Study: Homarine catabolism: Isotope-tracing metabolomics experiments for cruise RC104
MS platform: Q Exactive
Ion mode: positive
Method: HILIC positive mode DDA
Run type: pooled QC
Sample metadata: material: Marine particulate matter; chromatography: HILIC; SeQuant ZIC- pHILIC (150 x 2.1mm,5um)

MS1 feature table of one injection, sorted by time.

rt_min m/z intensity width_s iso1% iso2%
15.89 138.0274 2.9e4 130 - -
15.89 156.9824 1.6e4 6 - -
15.89 167.0613 1.6e4 71 - -
15.89 224.9873 8.6e3 24 - -
15.89 209.0701 7.7e3 6 - -
15.91 158.1651 1.3e4 41 - -
15.91 184.0749 1.2e4 60 - -
15.91 158.9860 7.7e3 78 - -
15.96 115.0602 1.7e4 17 - -
15.96 142.0479 1.6e4 10 - -
15.96 117.1023 9.3e3 51 - -
15.99 101.0349 8.1e3 22 - -
16.01 315.9987 1.0e4 48 - -
16.01 164.1279 9.1e3 18 - -
16.03 123.0655 1.2e4 77 - -
16.03 281.9353 9.6e3 10 - -
16.03 200.0446 7.7e3 66 - -
16.05 163.5244 1.1e4 105 - -
16.07 140.0168 9.3e3 11 - -
16.07 87.0558 7.6e3 14 - -
16.10 229.1990 9.3e3 42 - -
16.10 243.0162 8.7e3 68 - -
16.10 62.9824 8.3e3 17 - -
16.10 304.9927 8.3e3 17 - -
16.10 104.1073 7.7e3 11 - -
16.10 123.0554 7.7e3 13 - -
16.12 223.0501 9.4e3 76 - -
16.15 142.0479 2.1e4 6 - -
16.15 160.0227 1.5e4 14 - -
16.15 453.9737 1.2e4 85 - -
16.15 81.5211 9.7e3 20 - -
16.17 216.0052 8.5e3 10 - -
16.19 184.0749 1.2e4 15 - -
16.19 237.0007 8.9e3 58 - -
16.19 324.9676 8.4e3 34 - -
16.19 480.9394 7.9e3 14 - -
16.22 123.0073 2.6e4 341 - -
16.22 119.0397 1.4e4 10 - -
16.22 319.1143 1.2e4 17 - -
16.22 182.0278 8.1e3 16 - -
16.22 358.2007 8.1e3 14 - -
16.22 470.9377 7.7e3 28 - -
16.24 127.0173 8.2e3 28 - -
16.27 115.0602 1.8e4 9 - -
16.27 123.0152 1.2e4 68 - -
16.27 396.3944 1.0e4 127 - -
16.27 415.9813 8.5e3 64 - -
16.27 197.9947 8.4e3 31 - -
16.29 123.0552 9.4e3 16 - -
16.31 308.9901 1.1e4 51 - -
16.34 301.9518 8.4e3 11 - -
16.34 295.9776 7.9e3 10 - -
16.41 144.0309 9.9e3 97 - -
16.43 331.0105 9.1e3 89 - -
16.43 289.9840 8.2e3 44 - -
16.45 354.9774 9.5e3 41 - -
16.48 123.0656 1.3e4 55 - -
16.48 454.9603 1.2e4 65 - -
16.50 198.0092 3.6e4 37 - -
16.50 156.9825 2.1e4 37 - -
16.50 114.1109 9.6e3 92 - -
16.50 109.1015 8.8e3 34 - -
16.50 269.9737 8.6e3 43 - -
16.50 319.1149 8.4e3 18 - -
16.50 94.5485 7.8e3 13 - -
16.53 142.0479 1.7e4 14 - -
16.53 119.0397 1.5e4 16 - -
16.53 127.0866 9.7e3 76 - -
16.55 189.1596 2.4e4 24 - -
16.55 123.3942 1.8e4 7 - -
16.55 86.0799 7.9e3 13 - -
16.57 123.0316 3.3e4 19 - -
16.57 438.9973 1.7e4 55 - -
16.57 74.5312 1.1e4 24 - -
16.57 234.1850 1.0e4 30 - -
16.57 140.0167 8.0e3 17 - -
16.60 83.0393 1.1e4 30 - -
16.60 229.0721 9.2e3 71 - -
16.60 226.0341 8.0e3 42 - -
16.62 123.3943 1.7e4 17 - -
16.62 115.0868 1.3e4 26 - -
16.62 352.2591 8.4e3 17 - -
16.62 112.0508 7.9e3 14 - -
16.62 141.0220 7.8e3 11 - -
16.62 259.0080 7.7e3 16 - -
16.64 353.9808 1.0e4 116 - -
16.67 156.9825 1.9e4 16 - -
16.67 368.9575 1.2e4 153 - -
16.67 165.1466 9.6e3 33 - -
16.69 320.1093 2.2e4 30 - -
16.69 142.0481 2.0e4 23 - -
16.69 334.0893 1.9e4 25 - -
16.69 96.0448 1.5e4 10 - -
16.69 97.0401 1.4e4 37 - -
16.69 89.0602 1.4e4 64 - -
16.69 77.0392 1.4e4 36 - -
16.69 261.1431 1.3e4 38 - -
16.69 117.1024 1.2e4 28 - -
16.69 74.0328 1.1e4 54 - -
16.72 116.0708 4.0e4 28 - -
16.72 144.1382 1.7e4 41 - -
16.72 254.9986 1.3e4 118 - -
16.72 359.1383 1.3e4 38 - -
16.74 133.0972 5.6e4 27 - -
16.74 125.0470 1.3e4 101 - -
16.74 319.1142 1.3e4 19 - -
16.74 115.0602 1.2e4 10 - -
16.74 186.1851 1.2e4 34 - -
16.74 101.1077 8.6e3 9 - -
16.74 175.1228 8.5e3 31 - -
16.74 223.0501 7.9e3 24 - -
16.76 272.1425 2.4e4 27 - -
16.76 179.0637 1.1e4 60 - -
16.76 96.0560 8.2e3 13 - -
16.76 603.8938 7.6e3 16 - -
16.79 166.0734 1.3e4 20 - -
16.81 165.0640 5.5e4 15 - -
16.81 144.0309 1.0e4 53 - -
16.81 115.0949 9.5e3 47 - -
16.81 213.2814 9.4e3 61 - -
16.81 199.1692 8.4e3 67 - -
16.81 140.0817 8.0e3 27 - -
16.81 228.0188 8.0e3 15 - -
16.83 216.0963 2.8e4 67 - -
16.83 352.2590 1.1e4 70 - -
16.83 142.9962 8.4e3 9 - -
16.83 229.9498 8.3e3 42 - -
16.83 289.9840 8.0e3 37 - -
16.86 303.9588 1.0e4 81 - -
16.86 114.1109 9.9e3 23 - -
16.86 241.0225 8.6e3 44 - -
16.88 99.0557 1.1e4 157 - -
16.88 498.9146 9.9e3 45 - -
16.88 525.8931 8.7e3 28 - -
16.88 138.9688 7.5e3 13 - -
16.90 123.3940 1.4e4 24 - -
16.90 163.0753 9.9e3 25 - -
16.90 88.1126 9.5e3 119 - -
16.90 308.9568 8.4e3 31 - -
16.93 224.9873 1.1e4 40 - -
16.93 178.0824 1.0e4 205 - -
16.93 103.5513 9.5e3 11 - -
16.93 268.9769 8.1e3 24 - -
16.95 319.1145 1.6e4 21 - -
16.95 181.1627 9.6e3 47 - -
16.95 181.9943 8.9e3 26 - -
16.97 203.0065 3.3e4 200 - -
16.97 453.9738 1.2e4 141 - -
16.97 62.9825 9.7e3 10 - -
17.00 164.0533 1.7e4 23 - -
17.02 164.0804 1.7e4 13 - -
17.02 315.0037 1.2e4 67 - -
17.02 316.9951 7.8e3 23 - -
17.02 126.0204 7.7e3 24 - -
17.04 115.0602 1.6e4 54 - -
17.04 153.0505 8.9e3 81 - -
17.07 123.3943 2.0e4 17 - -
17.07 319.1144 9.5e3 10 - -
17.07 304.9928 8.5e3 39 - -
17.07 290.2687 8.1e3 12 - -
17.07 112.0872 8.0e3 50 - -
17.09 132.1019 8.4e3 36 - -
17.12 119.0398 2.0e4 41 - -
17.12 498.9146 9.1e3 9 - -
17.12 295.9778 8.0e3 18 - -
17.14 123.0316 3.9e4 27 - -
17.14 142.0480 1.9e4 32 - -
17.14 663.8610 1.0e4 77 - -
17.14 280.0019 9.9e3 47 - -
17.14 603.8933 9.8e3 12 - -
17.14 186.9608 8.6e3 13 - -
17.14 221.0075 8.2e3 29 - -
17.17 123.0551 1.2e4 74 - -
17.17 331.0105 1.1e4 28 - -
17.17 109.1015 8.1e3 21 - -
17.19 350.0167 7.9e3 27 - -
17.21 669.8657 8.0e3 36 - -
17.24 308.9901 1.2e4 90 - -
17.24 89.0795 7.9e3 10 - -
17.26 180.9975 7.8e3 16 - -
17.31 198.0092 3.4e4 40 - -
17.31 162.1276 9.7e3 154 - -
17.31 142.1226 8.6e3 9 - -
17.33 66.0345 1.2e4 124 - -
17.33 253.9521 1.1e4 63 - -
17.33 295.9776 1.0e4 9 - -
17.33 394.0064 9.9e3 80 - -
17.33 197.9947 7.6e3 24 - -
17.35 237.0008 8.7e3 27 - -
17.38 409.9840 8.0e3 17 - -
17.38 242.9955 7.7e3 14 - -
17.40 315.9985 1.7e4 12 - -
17.40 500.9477 1.2e4 35 - -
17.40 164.6118 1.0e4 9 - -
17.43 105.0426 1.8e4 30 - -
17.43 131.0815 8.4e3 23 - -
17.45 437.9964 3.6e4 468 - -
17.45 198.1277 8.1e3 40 - -
17.48 544.9377 1.4e4 27 - -
17.48 370.9906 8.9e3 19 - -
17.48 184.0372 7.9e3 38 - -
17.50 83.0161 4.4e4 6 - -
17.50 241.0225 1.0e4 34 - -
17.50 83.0393 8.9e3 14 - -
17.50 222.9524 7.6e3 40 - -
17.50 158.0963 7.6e3 16 - -
17.52 179.0538 1.5e4 28 - -
17.52 312.0159 1.1e4 22 - -
17.52 96.0529 7.7e3 31 - -
17.55 319.1144 1.1e4 14 - -
17.55 113.0712 1.0e4 153 - -
17.55 142.1226 8.5e3 60 - -
17.55 259.0080 7.6e3 34 - -
17.57 242.9955 8.7e3 10 - -
17.57 117.1024 7.7e3 20 - -
17.59 142.0480 1.8e4 9 - -
17.59 74.0330 1.0e4 47 - -
17.62 163.5244 9.4e3 30 - -
17.62 626.9095 9.1e3 34 - -
17.62 650.8827 7.9e3 40 - -
17.64 313.1430 1.3e4 44 - -
17.64 145.9342 1.1e4 24 - -
17.64 62.9824 1.0e4 37 - -
17.67 90.5263 2.0e4 42 - -
17.67 109.1015 7.5e3 17 - -
17.69 115.0589 1.6e4 38 - -
17.69 201.0012 1.3e4 10 - -
17.69 295.9777 1.0e4 7 - -
17.69 140.0167 8.0e3 141 - -
17.71 119.0397 2.6e4 21 - -
17.71 123.0653 1.2e4 31 - -
17.71 498.9144 9.6e3 27 - -
17.71 197.9947 9.4e3 38 - -
17.71 81.5211 8.9e3 76 - -
17.74 169.0470 1.2e4 17 - -
17.74 268.9769 8.7e3 33 - -
17.74 201.0300 8.6e3 50 - -
17.76 309.9536 8.3e3 48 - -
17.76 603.8936 8.0e3 27 - -
17.78 101.0349 9.0e3 71 - -
17.80 301.9517 9.0e3 108 - -
17.83 350.0166 8.1e3 23 - -
17.83 504.9120 7.7e3 14 - -
17.85 119.0397 2.5e4 14 - -
17.85 142.0480 2.0e4 13 - -
17.85 144.0309 1.0e4 48 - -
17.85 181.9942 9.4e3 35 - -
17.85 178.1225 8.5e3 116 - -
17.88 226.1588 1.1e4 136 - -
17.88 390.9391 8.9e3 16 - -
17.88 259.0203 7.9e3 20 - -
17.90 125.1074 9.4e3 125 - -
17.90 237.0007 8.7e3 25 - -
17.90 260.9970 8.6e3 53 - -
17.92 172.1160 1.2e4 61 - -
17.92 319.1154 1.1e4 17 - -
17.92 289.0000 9.8e3 81 - -
17.97 503.9107 1.5e4 20 - -
17.97 295.9777 7.6e3 11 - -
17.99 73.5324 5.3e4 54 - -
17.99 126.0203 8.0e3 38 - -
17.99 244.1906 8.0e3 24 - -
18.02 223.0207 1.6e4 172 - -
18.02 182.0278 9.3e3 114 - -
18.02 242.9956 7.6e3 33 - -
18.04 498.9146 1.0e4 48 - -
18.04 101.1077 8.9e3 103 - -
18.04 192.9539 8.0e3 31 - -
18.07 392.2871 1.2e4 71 - -
18.07 95.0859 1.1e4 72 - -
18.07 374.9618 9.7e3 41 - -
18.07 224.9789 9.5e3 23 - -
18.07 223.0500 9.0e3 35 - -
18.07 290.2686 8.4e3 95 - -
18.09 123.3941 1.6e4 26 - -
18.09 123.0151 1.3e4 94 - -
18.09 88.1126 9.5e3 20 - -
18.11 150.0266 9.6e3 77 - -
18.11 125.0821 7.8e3 20 - -
18.11 226.0340 7.7e3 60 - -
18.14 289.0000 9.5e3 28 - -
18.16 198.0091 3.5e4 35 - -
18.16 142.0479 2.0e4 20 - -
18.16 358.2008 8.4e3 10 - -
18.19 626.9092 7.6e3 17 - -
18.21 499.9510 1.0e4 163 - -
18.21 201.0012 7.7e3 14 - -
18.21 237.0007 7.7e3 18 - -
18.23 119.0397 3.1e4 17 - -
18.23 74.5312 1.0e4 118 - -
18.26 170.0682 1.5e4 17 - -
18.26 104.0495 8.6e3 103 - -
18.26 197.9719 8.6e3 30 - -
18.26 136.9708 8.5e3 18 - -
18.28 500.9475 1.2e4 118 - -
18.28 319.1137 1.1e4 61 - -
18.28 169.0470 8.3e3 18 - -
18.28 158.9861 7.5e3 24 - -
18.31 226.0225 2.6e4 7 - -
18.31 127.0866 9.2e3 81 - -
18.32 156.9826 2.3e4 37 - -
18.32 415.9811 1.4e4 34 - -
18.32 184.0318 1.1e4 80 - -
18.32 163.0752 8.6e3 31 - -
18.32 671.8641 7.9e3 11 - -
18.35 279.0011 2.1e4 318 - -
18.35 294.9787 8.6e3 31 - -
18.35 229.0721 7.9e3 7 - -
18.37 253.9521 8.8e3 41 - -
18.37 180.9975 8.3e3 40 - -
18.40 198.0093 3.3e4 14 - -
18.42 119.0398 3.6e4 34 - -
18.42 151.1310 9.9e3 27 - -
18.42 384.4027 9.7e3 24 - -
18.42 241.0226 9.4e3 104 - -
18.44 153.0506 1.1e4 20 - -
18.44 109.1015 8.7e3 57 - -
18.44 603.8932 8.1e3 27 - -
18.47 150.0266 9.3e3 188 - -
18.47 749.8289 7.8e3 14 - -
18.49 103.0869 1.1e4 58 - -
18.49 315.0036 1.0e4 23 - -
18.49 220.9194 9.0e3 39 - -
18.49 308.9569 8.6e3 87 - -
18.49 626.9094 7.7e3 29 - -
18.51 195.9743 3.9e4 230 - -
18.51 130.0863 2.8e4 45 - -
18.51 142.0480 2.1e4 21 - -
18.51 83.0393 1.0e4 56 - -
18.51 224.9872 9.4e3 168 - -
18.51 434.9295 9.2e3 9 - -
18.51 62.9824 8.7e3 60 - -
18.54 99.9710 9.4e3 71 - -
18.54 132.1020 8.7e3 33 - -
18.56 147.1127 5.2e4 37 - -
18.56 198.0092 3.0e4 17 - -
18.56 99.0557 8.2e3 21 - -
18.56 136.9708 8.2e3 54 - -
18.56 99.0920 7.8e3 27 - -
18.59 84.0813 3.8e4 37 - -
18.59 669.8649 9.4e3 19 - -
18.59 117.0661 8.0e3 72 - -
18.59 162.1276 7.8e3 14 - -
18.64 105.0743 9.6e3 16 - -
18.64 202.0397 8.8e3 30 - -
18.64 127.0173 7.7e3 37 - -
18.66 128.0707 1.7e4 43 - -
18.66 142.0480 1.7e4 6 - -
18.66 499.9511 1.5e4 11 - -
18.66 353.9809 1.0e4 61 - -
18.66 169.0470 7.6e3 11 - -
18.70 383.3992 2.4e4 125 - -
18.70 229.1990 1.1e4 118 - -
18.70 346.9496 9.9e3 209 - -
18.70 141.1134 7.8e3 13 - -
18.73 280.0018 1.0e4 35 - -
18.73 255.9622 7.5e3 24 - -
18.75 141.0138 1.6e4 250 - -
18.75 222.0240 1.3e4 41 - -
18.75 123.0152 1.2e4 43 - -
18.75 374.9620 7.9e3 16 - -
18.75 88.1126 7.7e3 20 - -
18.78 142.0479 1.9e4 9 - -
18.80 74.0328 1.1e4 17 - -
18.80 268.9770 8.9e3 26 - -
18.82 142.0037 8.5e3 39 - -
18.82 301.9518 8.1e3 9 - -
18.85 123.0316 3.8e4 16 - -
18.85 123.3943 1.7e4 37 - -
18.85 219.0473 1.3e4 21 - -
18.85 304.9927 8.3e3 22 - -
18.85 213.2814 7.8e3 41 - -
18.87 83.0393 1.4e4 33 - -
18.87 186.1852 1.2e4 14 - -
18.87 112.0759 7.8e3 14 - -
18.87 295.9776 7.8e3 23 - -
18.92 154.0442 4.2e4 697 - -
18.92 142.0480 2.1e4 9 - -
18.92 544.9375 1.2e4 26 - -
18.92 286.9853 7.9e3 14 - -
18.94 163.5244 9.4e3 64 - -
18.94 470.9376 8.8e3 19 - -
18.94 99.9709 7.7e3 7 - -
18.97 198.0091 3.9e4 37 - -
18.97 164.0804 1.5e4 13 - -
18.97 105.0743 8.2e3 16 - -
18.99 156.9825 2.4e4 34 - -
19.02 73.0848 1.3e4 33 - -
19.04 115.0949 1.2e4 354 - -
19.04 247.1650 1.1e4 102 - -
19.04 132.1019 9.1e3 17 - -
19.04 169.0469 7.9e3 21 - -
19.04 237.0007 7.6e3 40 - -
19.06 163.0752 7.6e3 11 - -
19.09 125.0470 1.4e4 53 - -
19.09 123.0551 1.1e4 57 - -
19.09 303.9587 9.8e3 189 - -
19.09 101.0349 9.6e3 66 - -
19.09 178.1225 8.7e3 29 - -
19.09 101.0794 8.6e3 23 - -
